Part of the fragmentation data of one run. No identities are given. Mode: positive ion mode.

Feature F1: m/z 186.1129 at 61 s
strong (>30%): 124.9924 133.9953 145.9873 153.9603 154.9940 155.9913 167.9404
medium (5-30%): 136.9194 144.9868 155.9534

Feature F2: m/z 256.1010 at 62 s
strong (>30%): 256.1005
medium (5-30%): 97.0091 111.0260 134.9559 140.0528 152.9666 166.0679 192.0867 196.9555 254.1198

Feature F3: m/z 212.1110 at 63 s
strong (>30%): 212.1112
medium (5-30%): 137.0303 140.0524 146.0057
weak (<5%): 104.0476 113.0430 114.0371 116.0077 132.0495 168.0854

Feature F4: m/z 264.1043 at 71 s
strong (>30%): 152.0551 176.9671 185.1171 186.9544 204.0846 204.9663 230.1021 249.1198 250.1249 264.1068

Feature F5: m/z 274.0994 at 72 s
strong (>30%): 272.0946
medium (5-30%): 113.0042 140.0522 156.0469 170.0620 173.0256 208.0788 236.0726 254.0866 254.1232

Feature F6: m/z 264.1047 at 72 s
strong (>30%): 123.0244 134.9760 152.0540 178.0693 203.9735 204.0848 204.9625 205.0880 248.1077 250.1249

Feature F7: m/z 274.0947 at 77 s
strong (>30%): 272.0946
medium (5-30%): 140.0523 155.0152 173.0268 182.0632 208.0794 236.0740 254.0844 254.1207 274.0927

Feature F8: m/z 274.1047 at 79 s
strong (>30%): 208.0791 272.0960
medium (5-30%): 155.0149 173.0261 195.0963 209.0822 236.0748 254.0830 255.1270 272.1304

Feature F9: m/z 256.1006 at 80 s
strong (>30%): 256.1016
medium (5-30%): 97.0114 107.0733 134.9548 140.0543 178.9457 181.1205 196.9568 238.0894 240.1052

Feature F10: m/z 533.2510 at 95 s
strong (>30%): 268.1372
medium (5-30%): 250.1268 251.1298 266.1212 269.1399 270.1339

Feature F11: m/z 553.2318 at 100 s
strong (>30%): 250.1265
medium (5-30%): 251.1318 252.1245 268.1344 269.1393

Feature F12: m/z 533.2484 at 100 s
strong (>30%): 250.1251 268.1360
medium (5-30%): 251.1283 266.1200 269.1398 270.1331
weak (<5%): 211.0618 267.1218

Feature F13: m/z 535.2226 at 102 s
strong (>30%): 250.1266 268.1374
medium (5-30%): 206.0985 251.1295 266.1206 269.1420 270.1431
weak (<5%): 271.1436

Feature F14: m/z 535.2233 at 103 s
strong (>30%): 250.1271 268.1370 269.1384
medium (5-30%): 243.9324 251.1283 266.1224

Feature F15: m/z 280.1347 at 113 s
strong (>30%): 140.0525 180.0832 194.1016 195.0703 201.0586 208.0793 254.1210 264.1070
medium (5-30%): 152.0513 165.0583

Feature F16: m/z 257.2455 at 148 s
strong (>30%): 152.0521 220.0799 238.0901
medium (5-30%): 129.0360 153.0603 156.0484 157.0318 178.9446 182.0625 239.0929

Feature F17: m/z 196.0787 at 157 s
strong (>30%): 196.0790
medium (5-30%): 109.0701 135.1155 140.0549 152.0538 179.1046
weak (<5%): 114.0383 138.0438

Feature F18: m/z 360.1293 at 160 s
strong (>30%): 262.1257 360.1299
medium (5-30%): 147.0798 181.0929 210.0940 250.1229 263.1294 278.1215 342.1172 358.1138

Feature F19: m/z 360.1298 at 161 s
strong (>30%): 278.1216
medium (5-30%): 117.0686 262.1258 279.1240 280.1213 358.1145 360.1292
weak (<5%): 140.0526 163.0759 250.1257

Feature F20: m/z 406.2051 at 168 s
strong (>30%): 392.2272 406.2070
medium (5-30%): 140.0532 152.0529 210.0946 224.1102 264.1060 290.1213 374.2150 390.2112

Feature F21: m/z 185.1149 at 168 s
strong (>30%): 168.0476 185.1148
medium (5-30%): 124.0201 125.0271 127.0089 153.0243 169.0497
weak (<5%): 97.0118 106.0644 128.0602

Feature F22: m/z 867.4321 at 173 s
strong (>30%): 376.2321 394.2437
medium (5-30%): 344.2054 358.2209 359.2248 377.2347 392.2261 393.2281 395.2459 396.2419

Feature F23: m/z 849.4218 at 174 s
strong (>30%): 374.2159 375.2178 376.2309 394.2415
medium (5-30%): 358.2209 377.2333 395.2455 440.2102 442.2260 456.1889

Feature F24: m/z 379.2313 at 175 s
strong (>30%): 377.2343
medium (5-30%): 359.2238 376.2303 379.2296
weak (<5%): 97.0102 140.0528 344.2022 345.2043 358.2189 360.2043

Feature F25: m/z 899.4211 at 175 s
strong (>30%): 376.2311 392.2267 394.2409 426.2317
medium (5-30%): 374.2159 377.2347 390.2101 393.2281 395.2442 474.2000

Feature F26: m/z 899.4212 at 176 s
strong (>30%): 374.2155 376.2305 392.2257 394.2403 410.2359 426.2316
medium (5-30%): 377.2342 390.2102 393.2278 427.2337

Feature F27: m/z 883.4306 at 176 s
strong (>30%): 376.2315 392.2256 394.2407 410.2366
medium (5-30%): 262.1257 280.1366 377.2339 411.2392 426.2317 458.2209

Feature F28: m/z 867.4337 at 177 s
strong (>30%): 376.2312 394.2414
medium (5-30%): 377.2336 392.2253 393.2292 395.2452 424.2145 426.2314 440.2076 442.2249

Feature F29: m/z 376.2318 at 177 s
strong (>30%): 374.2180 376.2296
medium (5-30%): 342.1887
weak (<5%): 152.0527 166.0692 178.0688 192.0843 204.0834 220.0789 358.2210

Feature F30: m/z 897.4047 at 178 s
strong (>30%): 374.2152 392.2255 410.2361 426.2316
medium (5-30%): 375.2181 376.2279 390.2094 393.2294 394.2375 424.2146

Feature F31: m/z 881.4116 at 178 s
strong (>30%): 392.2259 410.2370
medium (5-30%): 262.1263 280.1368 374.2147 376.2299 394.2408 411.2398 426.2320 458.2216

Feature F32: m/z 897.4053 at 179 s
strong (>30%): 374.2148 392.2254 424.2155 426.2313
medium (5-30%): 375.2184 390.2097 393.2278 410.2358 427.2351 442.2262

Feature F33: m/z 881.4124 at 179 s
strong (>30%): 376.2314 392.2255 394.2397 410.2359 424.2162 426.2310 442.2256 458.2211
medium (5-30%): 408.2194 456.2032

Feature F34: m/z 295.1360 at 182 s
strong (>30%): 152.0519 168.0471 276.1039
medium (5-30%): 153.0601 154.0667 169.0562 180.0459 208.0786 252.1053 277.1063

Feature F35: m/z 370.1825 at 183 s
strong (>30%): 140.0521 166.0680 168.0476 192.0895 208.0774 242.1491 256.1673 290.1583 356.1620 370.1831

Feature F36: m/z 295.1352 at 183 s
strong (>30%): 152.0530 276.1048
medium (5-30%): 153.0573 154.0663 168.0471 180.0464 181.0536 194.0620 208.0777 277.1095

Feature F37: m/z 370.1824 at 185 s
strong (>30%): 113.0042 161.0973 166.0686 168.0467 184.1117 208.0790 234.1492 291.1541 300.1374 340.1723

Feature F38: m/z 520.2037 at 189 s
strong (>30%): 168.0481 520.2039
medium (5-30%): 152.0533 153.0601 166.0688 169.0542 170.0468 208.0796 440.2087 502.1928

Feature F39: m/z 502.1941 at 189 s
strong (>30%): 152.0529 168.0480 208.0790 484.1840 502.1949
medium (5-30%): 194.0643 354.1535 404.1895 452.1571 485.1854

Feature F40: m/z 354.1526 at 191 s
strong (>30%): 152.0541 153.0608 162.0374 166.0680 168.0476 169.0541 177.0609 178.0696 190.0684 324.1808

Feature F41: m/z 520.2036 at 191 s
strong (>30%): 168.0479 169.0547 520.2040
medium (5-30%): 152.0533 153.0589 180.0473 208.0798 220.0774 440.2113 502.1923

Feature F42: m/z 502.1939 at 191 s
strong (>30%): 484.1834 502.1942
medium (5-30%): 152.0533 153.0602 168.0485 194.0628 208.0795 354.1518 372.1638 485.1873

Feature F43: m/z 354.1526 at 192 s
strong (>30%): 99.0247 152.0545 162.0367 168.0477 178.0678 179.0737 194.0630 208.0801 254.0840 324.1781

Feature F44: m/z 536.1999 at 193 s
strong (>30%): 168.0482 536.1998
medium (5-30%): 152.0524 169.0520
weak (<5%): 153.0595 166.0350 184.0417 208.0801 406.0985 534.1886

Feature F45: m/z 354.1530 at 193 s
strong (>30%): 141.0610 152.0536 153.0585 162.0377 168.0497 169.0554 180.0832 208.0755 272.1447 324.1770

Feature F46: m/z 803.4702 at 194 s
strong (>30%): 358.2195 376.2319 392.2261 803.4697
medium (5-30%): 140.0522 180.0846 344.2045 377.2346 394.2411 801.4506

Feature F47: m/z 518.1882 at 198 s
strong (>30%): 168.0478 518.1859
medium (5-30%): 152.0525 156.0477 169.0529 208.0792 220.0831 498.1623 500.1763 516.1704

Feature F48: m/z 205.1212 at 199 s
strong (>30%): 95.0512 137.0572 145.0972 150.0373 160.0194 165.1250 166.0710 178.0312 203.1032 205.1217

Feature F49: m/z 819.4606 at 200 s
strong (>30%): 376.2299 392.2240 394.2371 408.2190 424.2140 819.4628
medium (5-30%): 262.1274 358.2193 390.2104 817.4431

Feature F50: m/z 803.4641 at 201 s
strong (>30%): 376.2298 390.2089 392.2236 394.2387 408.2191 409.2227 801.4495 803.4652
medium (5-30%): 344.2044 377.2317

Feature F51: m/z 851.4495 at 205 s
strong (>30%): 430.2029
medium (5-30%): 152.0530 168.0475 238.0892 424.2155 431.2054 444.1806 446.1960 849.4338 851.4491

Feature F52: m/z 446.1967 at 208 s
strong (>30%): 444.1833 446.1962
medium (5-30%): 152.0532 153.0580 168.0473 169.0538 190.0295 221.1152 279.1582 428.1898

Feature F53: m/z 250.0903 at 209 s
strong (>30%): 97.0100 107.0465 117.0707 135.0262 163.1057 166.0701 178.0670 220.0446 221.1598 234.0931

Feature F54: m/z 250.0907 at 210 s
strong (>30%): 138.0411 152.0526 166.0718 184.0409 194.0598 206.1006 234.0579 234.0943 248.0726 250.0903

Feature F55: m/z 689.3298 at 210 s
strong (>30%): 140.0532 142.0683 266.1222 689.3322
medium (5-30%): 141.0608 168.0480 206.1010 250.1270 267.1252 268.1360

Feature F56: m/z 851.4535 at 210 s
strong (>30%): 424.2165 430.2040
medium (5-30%): 152.0537 168.0485 220.0795 238.0902 425.2197 431.2063 444.1832 446.1977

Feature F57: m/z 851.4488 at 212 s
strong (>30%): 424.2156 430.2031
medium (5-30%): 152.0523 168.0473 220.0796 238.0889 425.2188 431.2045 444.1814 446.1972

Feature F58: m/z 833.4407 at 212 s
strong (>30%): 152.0533 220.0789 238.0890 390.2093 408.2200 424.2149 430.2014
medium (5-30%): 168.0475 425.2178 833.4449

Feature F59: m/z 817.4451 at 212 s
strong (>30%): 152.0530 168.0481 220.0790 238.0891 376.2306 424.2162 425.2179 817.4436
medium (5-30%): 392.2265 815.4322

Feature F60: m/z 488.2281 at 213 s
strong (>30%): 168.0481
medium (5-30%): 152.0528 169.0530 180.0477 208.0795 226.0898 344.1166 468.1859 486.1971 488.2275

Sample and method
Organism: Cyanobacteria
Mass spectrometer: maXis
Data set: Cyanobacteria Plate 32 33 34
